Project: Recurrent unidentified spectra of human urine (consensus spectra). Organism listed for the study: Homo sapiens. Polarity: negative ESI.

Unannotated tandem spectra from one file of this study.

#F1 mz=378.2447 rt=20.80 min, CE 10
mass: 258.1504 i: 2 | mass: 332.1805 i: 1 | mass: 378.2441 i: 100

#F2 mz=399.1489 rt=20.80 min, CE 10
mass: 113.0237 i: 1 | mass: 327.0557 i: 1 | mass: 399.1484 i: 100

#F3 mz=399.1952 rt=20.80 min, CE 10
mass: 331.1767 i: 40 | mass: 332.1798 i: 1 | mass: 399.1943 i: 100

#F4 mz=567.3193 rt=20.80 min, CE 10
mass: 500.2815 i: 15 | mass: 522.2629 i: 100 | mass: 567.3175 i: 77

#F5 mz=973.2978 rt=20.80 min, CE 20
mass: 113.0222 i: 30 | mass: 116.9262 i: 5 | mass: 175.0227 i: 24 | mass: 193.0334 i: 24 | mass: 337.0760 i: 59 | mass: 405.1173 i: 25 | mass: 447.2035 i: 7 | mass: 449.0822 i: 5 | mass: 567.1705 i: 100 | mass: 568.1736 i: 17

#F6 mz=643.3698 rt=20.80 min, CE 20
mass: 113.0230 i: 8 | mass: 175.0234 i: 6 | mass: 187.0056 i: 4 | mass: 193.0336 i: 3 | mass: 237.1096 i: 9 | mass: 238.0761 i: 5 | mass: 405.1180 i: 5 | mass: 469.1155 i: 4 | mass: 523.2528 i: 2 | mass: 643.3734 i: 100

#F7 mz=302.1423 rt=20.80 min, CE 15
mass: 258.1500 i: 6 | mass: 302.1420 i: 100

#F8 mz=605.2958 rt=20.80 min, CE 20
mass: 112.9852 i: 1 | mass: 113.0244 i: 3 | mass: 175.0247 i: 2 | mass: 193.0350 i: 1 | mass: 303.1357 i: 3 | mass: 429.2279 i: 1 | mass: 605.2945 i: 100

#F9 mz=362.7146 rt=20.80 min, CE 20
mass: 126.9042 i: 3 | mass: 174.9554 i: 1 | mass: 199.8503 i: 4 | mass: 200.8504 i: 1 | mass: 202.9284 i: 3 | mass: 291.8284 i: 1 | mass: 294.7925 i: 1 | mass: 300.8743 i: 2 | mass: 306.8849 i: 1 | mass: 362.7138 i: 100

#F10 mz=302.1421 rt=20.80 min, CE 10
mass: 258.1503 i: 1 | mass: 302.1419 i: 100

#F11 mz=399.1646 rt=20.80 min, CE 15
mass: 331.1766 i: 100 | mass: 399.1639 i: 46

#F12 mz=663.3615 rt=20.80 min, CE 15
mass: 331.1766 i: 100

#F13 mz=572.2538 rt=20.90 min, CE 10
mass: 572.2534 i: 100

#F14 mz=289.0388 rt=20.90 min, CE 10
mass: 222.1134 i: 1 | mass: 289.0388 i: 100

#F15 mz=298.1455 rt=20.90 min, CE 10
mass: 298.1452 i: 100

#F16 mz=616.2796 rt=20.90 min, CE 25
mass: 96.9586 i: 8 | mass: 113.0229 i: 1 | mass: 175.0232 i: 1 | mass: 187.0055 i: 1 | mass: 202.0708 i: 2 | mass: 245.0474 i: 1 | mass: 616.2791 i: 100

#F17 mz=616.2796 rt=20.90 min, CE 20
mass: 96.9587 i: 1 | mass: 113.0230 i: 1 | mass: 175.0232 i: 1 | mass: 616.2790 i: 100

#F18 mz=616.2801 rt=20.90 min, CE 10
mass: 615.2679 i: 1 | mass: 616.2798 i: 100 | mass: 616.3452 i: 24

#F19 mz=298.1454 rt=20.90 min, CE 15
mass: 298.1452 i: 100

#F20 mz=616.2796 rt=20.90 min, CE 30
mass: 96.9587 i: 34 | mass: 100.0389 i: 1 | mass: 113.0230 i: 2 | mass: 202.0709 i: 6 | mass: 616.2799 i: 100

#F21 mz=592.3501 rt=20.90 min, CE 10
mass: 592.3500 i: 100

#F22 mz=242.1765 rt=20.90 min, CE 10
mass: 174.9561 i: 10 | mass: 225.1497 i: 1 | mass: 242.1762 i: 100

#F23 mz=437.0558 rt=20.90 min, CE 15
mass: 357.0986 i: 1 | mass: 437.0551 i: 100

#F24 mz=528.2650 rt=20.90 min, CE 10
mass: 528.2633 i: 100

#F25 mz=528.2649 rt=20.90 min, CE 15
mass: 448.3070 i: 1 | mass: 528.2633 i: 100

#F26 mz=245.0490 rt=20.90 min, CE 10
mass: 165.0918 i: 1 | mass: 187.0070 i: 1 | mass: 245.0490 i: 100

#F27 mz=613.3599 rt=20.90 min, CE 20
mass: 613.3592 i: 100

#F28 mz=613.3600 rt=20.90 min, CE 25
mass: 613.3592 i: 100

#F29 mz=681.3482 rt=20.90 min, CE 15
mass: 175.0246 i: 3 | mass: 272.1693 i: 7 | mass: 407.2807 i: 4 | mass: 613.3596 i: 95 | mass: 635.3415 i: 34 | mass: 681.3464 i: 100

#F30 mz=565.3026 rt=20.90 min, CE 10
mass: 565.3021 i: 100

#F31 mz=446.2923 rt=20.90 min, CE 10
mass: 113.0243 i: 2 | mass: 175.0248 i: 3 | mass: 193.0354 i: 2 | mass: 215.0174 i: 1 | mass: 271.0955 i: 5 | mass: 378.1021 i: 1 | mass: 379.1401 i: 13 | mass: 400.0839 i: 1 | mass: 401.1220 i: 7 | mass: 446.2914 i: 100

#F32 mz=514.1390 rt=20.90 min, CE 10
mass: 175.0240 i: 1 | mass: 514.1386 i: 100

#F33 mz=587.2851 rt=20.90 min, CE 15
mass: 113.0238 i: 1 | mass: 175.0243 i: 1 | mass: 193.0350 i: 1 | mass: 587.2839 i: 100

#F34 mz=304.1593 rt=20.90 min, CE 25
mass: 146.9610 i: 9 | mass: 149.0607 i: 10 | mass: 174.9560 i: 31 | mass: 175.1161 i: 100

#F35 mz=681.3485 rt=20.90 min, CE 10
mass: 272.1691 i: 5 | mass: 313.1191 i: 2 | mass: 367.1581 i: 4 | mass: 407.2795 i: 3 | mass: 408.2836 i: 2 | mass: 613.3596 i: 13 | mass: 635.3418 i: 5 | mass: 681.3464 i: 100

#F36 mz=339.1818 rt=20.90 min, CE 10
mass: 295.1916 i: 1 | mass: 339.1814 i: 100

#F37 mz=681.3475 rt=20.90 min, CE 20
mass: 613.3589 i: 100 | mass: 614.3620 i: 6 | mass: 635.3408 i: 24 | mass: 681.3450 i: 18

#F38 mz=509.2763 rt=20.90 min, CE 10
mass: 509.2758 i: 100

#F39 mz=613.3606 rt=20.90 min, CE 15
mass: 613.3596 i: 100

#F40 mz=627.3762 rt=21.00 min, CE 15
mass: 627.3752 i: 100

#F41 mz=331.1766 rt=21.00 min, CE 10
mass: 331.1763 i: 100 | mass: 331.2118 i: 1

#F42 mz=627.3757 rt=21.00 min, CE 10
mass: 627.3749 i: 100

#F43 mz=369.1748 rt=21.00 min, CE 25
mass: 96.9600 i: 1 | mass: 113.0243 i: 1 | mass: 369.1744 i: 100

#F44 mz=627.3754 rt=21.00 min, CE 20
mass: 627.3746 i: 100

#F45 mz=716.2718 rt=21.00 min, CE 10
mass: 331.1752 i: 1 | mass: 383.1521 i: 3 | mass: 384.1556 i: 1 | mass: 716.2710 i: 100

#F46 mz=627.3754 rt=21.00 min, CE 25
mass: 113.0232 i: 1 | mass: 627.3746 i: 100

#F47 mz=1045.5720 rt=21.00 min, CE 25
mass: 511.2903 i: 100 | mass: 512.2934 i: 7 | mass: 533.2728 i: 3

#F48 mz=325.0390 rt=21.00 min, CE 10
mass: 245.0818 i: 1 | mass: 325.0388 i: 100

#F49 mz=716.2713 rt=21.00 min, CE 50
mass: 142.9420 i: 30 | mass: 156.9578 i: 27 | mass: 184.9527 i: 66 | mass: 200.9478 i: 19 | mass: 212.9477 i: 25 | mass: 341.1044 i: 20 | mass: 387.1100 i: 100 | mass: 403.1049 i: 34 | mass: 444.1077 i: 18 | mass: 445.1153 i: 49

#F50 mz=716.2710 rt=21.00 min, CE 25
mass: 113.0227 i: 3 | mass: 175.0229 i: 1 | mass: 187.0051 i: 1 | mass: 331.1751 i: 8 | mass: 332.1783 i: 1 | mass: 383.1517 i: 4 | mass: 384.1559 i: 1 | mass: 403.1040 i: 1 | mass: 560.1197 i: 1 | mass: 716.2703 i: 100

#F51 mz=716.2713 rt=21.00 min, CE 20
mass: 113.0227 i: 1 | mass: 331.1750 i: 5 | mass: 383.1517 i: 3 | mass: 384.1547 i: 1 | mass: 716.2703 i: 100

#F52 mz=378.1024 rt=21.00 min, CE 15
mass: 298.1453 i: 10 | mass: 378.1020 i: 100

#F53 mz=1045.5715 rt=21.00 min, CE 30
mass: 511.2899 i: 100 | mass: 512.2931 i: 11 | mass: 533.2723 i: 4

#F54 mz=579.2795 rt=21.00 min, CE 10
mass: 511.2912 i: 4 | mass: 533.2731 i: 3 | mass: 579.2787 i: 100

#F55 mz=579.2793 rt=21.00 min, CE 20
mass: 511.2911 i: 100 | mass: 512.2943 i: 6 | mass: 533.2730 i: 58 | mass: 534.2761 i: 3 | mass: 579.2784 i: 67

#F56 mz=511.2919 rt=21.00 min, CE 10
mass: 511.2915 i: 100

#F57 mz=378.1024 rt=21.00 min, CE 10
mass: 298.1451 i: 1 | mass: 378.1021 i: 100

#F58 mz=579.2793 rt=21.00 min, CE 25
mass: 511.2911 i: 100 | mass: 512.2943 i: 5 | mass: 533.2730 i: 44 | mass: 579.2782 i: 13

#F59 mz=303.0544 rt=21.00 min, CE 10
mass: 128.0348 i: 1 | mass: 175.0793 i: 1 | mass: 223.0611 i: 1 | mass: 223.0973 i: 4 | mass: 303.0543 i: 100

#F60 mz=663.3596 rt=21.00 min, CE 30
mass: 75.0074 i: 8 | mass: 85.0282 i: 4 | mass: 113.0232 i: 4 | mass: 331.1756 i: 100 | mass: 332.1791 i: 11

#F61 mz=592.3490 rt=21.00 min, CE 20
mass: 101.0227 i: 1 | mass: 113.0228 i: 1 | mass: 119.0334 i: 1 | mass: 175.0230 i: 1 | mass: 193.0338 i: 1 | mass: 331.1751 i: 5 | mass: 389.2684 i: 1 | mass: 457.2053 i: 1 | mass: 547.1853 i: 1 | mass: 592.3483 i: 100

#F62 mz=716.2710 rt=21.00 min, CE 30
mass: 113.0226 i: 2 | mass: 331.1749 i: 7 | mass: 383.1517 i: 2 | mass: 403.1045 i: 3 | mass: 444.1085 i: 3 | mass: 445.1143 i: 3 | mass: 457.1151 i: 3 | mass: 459.0942 i: 1 | mass: 499.1261 i: 2 | mass: 716.2702 i: 100

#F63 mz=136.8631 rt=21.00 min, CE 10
mass: 92.9048 i: 1 | mass: 92.9199 i: 6 | mass: 92.9937 i: 6 | mass: 93.0345 i: 14 | mass: 108.9374 i: 2 | mass: 136.8627 i: 100

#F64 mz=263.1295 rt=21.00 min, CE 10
mass: 245.1185 i: 1 | mass: 263.1291 i: 100

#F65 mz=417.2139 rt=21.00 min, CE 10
mass: 113.0239 i: 73 | mass: 175.0244 i: 100

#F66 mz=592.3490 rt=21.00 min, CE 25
mass: 100.0388 i: 2 | mass: 101.0228 i: 1 | mass: 113.0230 i: 2 | mass: 119.0331 i: 1 | mass: 202.0704 i: 1 | mass: 331.1752 i: 10 | mass: 389.2691 i: 4 | mass: 457.2045 i: 2 | mass: 547.1852 i: 2 | mass: 592.3483 i: 100

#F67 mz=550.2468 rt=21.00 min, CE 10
mass: 550.2032 i: 1 | mass: 550.2456 i: 100

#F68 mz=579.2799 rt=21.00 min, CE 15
mass: 511.2915 i: 26 | mass: 533.2735 i: 19 | mass: 579.2790 i: 100

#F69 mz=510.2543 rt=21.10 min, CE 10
mass: 510.2532 i: 100

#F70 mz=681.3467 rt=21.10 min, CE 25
mass: 113.0226 i: 3 | mass: 226.0164 i: 9 | mass: 467.2638 i: 4 | mass: 613.3583 i: 100 | mass: 614.3618 i: 23 | mass: 635.3400 i: 16 | mass: 636.3440 i: 4

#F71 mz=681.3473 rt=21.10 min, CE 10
mass: 226.0173 i: 1 | mass: 613.3589 i: 11 | mass: 614.3616 i: 2 | mass: 635.3409 i: 5 | mass: 636.3426 i: 1 | mass: 681.3460 i: 100

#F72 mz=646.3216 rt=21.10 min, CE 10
mass: 646.1553 i: 1 | mass: 646.3209 i: 100

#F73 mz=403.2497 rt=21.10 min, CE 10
mass: 227.0821 i: 1 | mass: 403.2492 i: 100

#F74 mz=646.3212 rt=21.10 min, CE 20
mass: 113.0230 i: 2 | mass: 175.0234 i: 1 | mass: 465.2484 i: 1 | mass: 471.1313 i: 1 | mass: 646.3204 i: 100

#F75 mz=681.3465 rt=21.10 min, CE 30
mass: 113.0228 i: 5 | mass: 154.9947 i: 5 | mass: 226.0165 i: 8 | mass: 467.2635 i: 4 | mass: 613.3583 i: 100 | mass: 614.3617 i: 24 | mass: 635.3403 i: 10

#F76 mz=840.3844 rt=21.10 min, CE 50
mass: 79.9554 i: 31 | mass: 80.9632 i: 11 | mass: 96.9581 i: 3 | mass: 131.0357 i: 6 | mass: 146.0592 i: 76 | mass: 147.0625 i: 4 | mass: 226.0162 i: 100 | mass: 227.0197 i: 6

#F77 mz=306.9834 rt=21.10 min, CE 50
mass: 126.9042 i: 100

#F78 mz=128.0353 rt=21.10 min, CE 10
mass: 84.0453 i: 1 | mass: 128.0352 i: 100

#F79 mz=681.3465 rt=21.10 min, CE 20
mass: 113.0225 i: 6 | mass: 126.9033 i: 9 | mass: 226.0166 i: 63 | mass: 227.0196 i: 9 | mass: 467.2644 i: 9 | mass: 613.3582 i: 100 | mass: 614.3614 i: 25 | mass: 635.3400 i: 26 | mass: 636.3440 i: 6 | mass: 681.3432 i: 28

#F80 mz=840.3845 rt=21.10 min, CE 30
mass: 226.0163 i: 100 | mass: 227.0197 i: 6

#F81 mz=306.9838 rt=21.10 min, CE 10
mass: 126.9043 i: 2 | mass: 217.8603 i: 1 | mass: 263.8660 i: 2 | mass: 306.9837 i: 100

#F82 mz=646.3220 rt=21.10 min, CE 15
mass: 113.0238 i: 1 | mass: 175.0247 i: 1 | mass: 646.3211 i: 100

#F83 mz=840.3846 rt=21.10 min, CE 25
mass: 226.0163 i: 100 | mass: 227.0197 i: 6

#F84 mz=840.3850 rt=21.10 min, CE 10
mass: 226.0166 i: 100 | mass: 227.0202 i: 5

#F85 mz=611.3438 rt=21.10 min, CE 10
mass: 385.1662 i: 1 | mass: 544.0793 i: 1 | mass: 611.3426 i: 100

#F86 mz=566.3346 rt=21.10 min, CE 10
mass: 566.2139 i: 1 | mass: 566.2244 i: 2 | mass: 566.3370 i: 100

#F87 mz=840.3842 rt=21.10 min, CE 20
mass: 226.0162 i: 100 | mass: 227.0197 i: 6

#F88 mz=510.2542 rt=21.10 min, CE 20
mass: 96.9600 i: 1 | mass: 510.2532 i: 100

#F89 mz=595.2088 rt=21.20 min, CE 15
mass: 175.0245 i: 1 | mass: 433.0799 i: 2 | mass: 447.0590 i: 3 | mass: 489.0695 i: 5 | mass: 527.1086 i: 2 | mass: 549.2022 i: 35 | mass: 595.2070 i: 100

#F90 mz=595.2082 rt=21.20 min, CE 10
mass: 489.0689 i: 1 | mass: 549.0903 i: 1 | mass: 549.2020 i: 4 | mass: 595.2072 i: 100

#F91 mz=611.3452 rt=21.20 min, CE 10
mass: 611.3433 i: 100

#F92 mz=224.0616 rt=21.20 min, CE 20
mass: 96.9596 i: 13 | mass: 178.0506 i: 1 | mass: 179.1436 i: 1 | mass: 224.0616 i: 100

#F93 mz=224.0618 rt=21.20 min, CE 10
mass: 96.9597 i: 1 | mass: 178.0509 i: 1 | mass: 224.0618 i: 100

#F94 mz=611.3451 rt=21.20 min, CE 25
mass: 113.0242 i: 2 | mass: 145.0185 i: 1 | mass: 162.8930 i: 1 | mass: 175.0244 i: 1 | mass: 369.1742 i: 1 | mass: 565.1741 i: 1 | mass: 566.1873 i: 1 | mass: 611.3431 i: 100

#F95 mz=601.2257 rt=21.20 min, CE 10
mass: 465.2496 i: 15 | mass: 533.2372 i: 100 | mass: 601.2244 i: 91

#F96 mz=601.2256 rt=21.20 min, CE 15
mass: 465.2496 i: 20 | mass: 533.2371 i: 100 | mass: 601.2235 i: 13

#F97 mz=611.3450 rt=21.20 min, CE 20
mass: 113.0240 i: 1 | mass: 145.0184 i: 1 | mass: 565.1749 i: 1 | mass: 611.3432 i: 100

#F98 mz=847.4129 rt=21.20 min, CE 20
mass: 113.0232 i: 9 | mass: 161.1324 i: 4 | mass: 175.0237 i: 9 | mass: 205.1224 i: 19 | mass: 381.1549 i: 5 | mass: 465.2486 i: 100 | mass: 466.2520 i: 8

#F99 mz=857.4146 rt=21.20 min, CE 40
mass: 75.0086 i: 3 | mass: 85.0294 i: 3 | mass: 96.9600 i: 7 | mass: 113.0243 i: 5 | mass: 369.1744 i: 100 | mass: 465.2498 i: 9

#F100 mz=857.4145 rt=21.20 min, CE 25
mass: 113.0243 i: 6 | mass: 175.0248 i: 4 | mass: 369.1745 i: 100 | mass: 465.1381 i: 3 | mass: 465.2496 i: 16

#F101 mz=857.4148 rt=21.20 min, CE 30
mass: 113.0243 i: 5 | mass: 369.1745 i: 100 | mass: 465.2497 i: 16

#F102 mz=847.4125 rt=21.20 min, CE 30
mass: 113.0231 i: 12 | mass: 161.1323 i: 8 | mass: 175.0234 i: 3 | mass: 205.1222 i: 10 | mass: 465.2485 i: 100 | mass: 466.2521 i: 10

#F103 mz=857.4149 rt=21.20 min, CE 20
mass: 113.0242 i: 7 | mass: 175.0247 i: 8 | mass: 369.1749 i: 100 | mass: 465.1378 i: 12 | mass: 465.2495 i: 19

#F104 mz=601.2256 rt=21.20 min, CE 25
mass: 113.0243 i: 6 | mass: 465.2496 i: 100 | mass: 533.2371 i: 48

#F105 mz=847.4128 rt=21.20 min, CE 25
mass: 113.0235 i: 9 | mass: 161.1327 i: 5 | mass: 175.0240 i: 5 | mass: 205.1226 i: 19 | mass: 369.1745 i: 4 | mass: 465.2489 i: 100 | mass: 466.2525 i: 6

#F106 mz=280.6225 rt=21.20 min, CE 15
mass: 127.0510 i: 14 | mass: 191.1076 i: 20 | mass: 213.1495 i: 16 | mass: 219.1754 i: 14 | mass: 234.9330 i: 93 | mass: 237.1133 i: 34 | mass: 237.1498 i: 55 | mass: 237.1864 i: 100 | mass: 238.1813 i: 26 | mass: 263.1657 i: 36

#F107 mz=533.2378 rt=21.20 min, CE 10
mass: 465.2493 i: 5 | mass: 533.2372 i: 100

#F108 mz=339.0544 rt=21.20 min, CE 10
mass: 338.1679 i: 1 | mass: 339.0544 i: 100 | mass: 339.1446 i: 1 | mass: 339.1811 i: 2 | mass: 339.2170 i: 1 | mass: 339.2528 i: 1

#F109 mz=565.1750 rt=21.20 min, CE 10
mass: 175.0238 i: 1 | mass: 565.1745 i: 100

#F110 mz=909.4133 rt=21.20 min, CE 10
mass: 175.0242 i: 17 | mass: 443.1552 i: 100 | mass: 444.1576 i: 3 | mass: 465.1376 i: 17 | mass: 465.2480 i: 5

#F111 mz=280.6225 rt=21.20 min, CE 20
mass: 96.9600 i: 49 | mass: 127.0512 i: 29 | mass: 193.1234 i: 23 | mass: 213.1495 i: 25 | mass: 219.1755 i: 30 | mass: 234.9328 i: 100 | mass: 237.1129 i: 62 | mass: 237.1497 i: 41 | mass: 237.1862 i: 80 | mass: 263.1658 i: 53

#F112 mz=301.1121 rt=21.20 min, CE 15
mass: 115.0400 i: 2 | mass: 301.1119 i: 100

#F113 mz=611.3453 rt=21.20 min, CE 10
mass: 145.0185 i: 5 | mass: 328.9663 i: 2 | mass: 565.1754 i: 12 | mass: 566.1762 i: 1 | mass: 611.3423 i: 100

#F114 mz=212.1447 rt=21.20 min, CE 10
mass: 212.0025 i: 1 | mass: 212.1445 i: 100

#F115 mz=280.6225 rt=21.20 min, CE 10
mass: 234.9325 i: 100 | mass: 237.1134 i: 25 | mass: 237.1491 i: 27 | mass: 237.1861 i: 85 | mass: 263.1657 i: 47

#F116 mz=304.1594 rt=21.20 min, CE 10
mass: 174.9561 i: 4 | mass: 304.1589 i: 100

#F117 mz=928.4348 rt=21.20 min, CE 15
mass: 113.0243 i: 20 | mass: 175.0247 i: 47 | mass: 286.1452 i: 25 | mass: 462.1772 i: 100

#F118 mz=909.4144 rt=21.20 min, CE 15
mass: 113.0243 i: 31 | mass: 175.0247 i: 100 | mass: 267.1241 i: 6 | mass: 369.1745 i: 24 | mass: 443.1562 i: 92 | mass: 465.1381 i: 62 | mass: 465.2489 i: 6
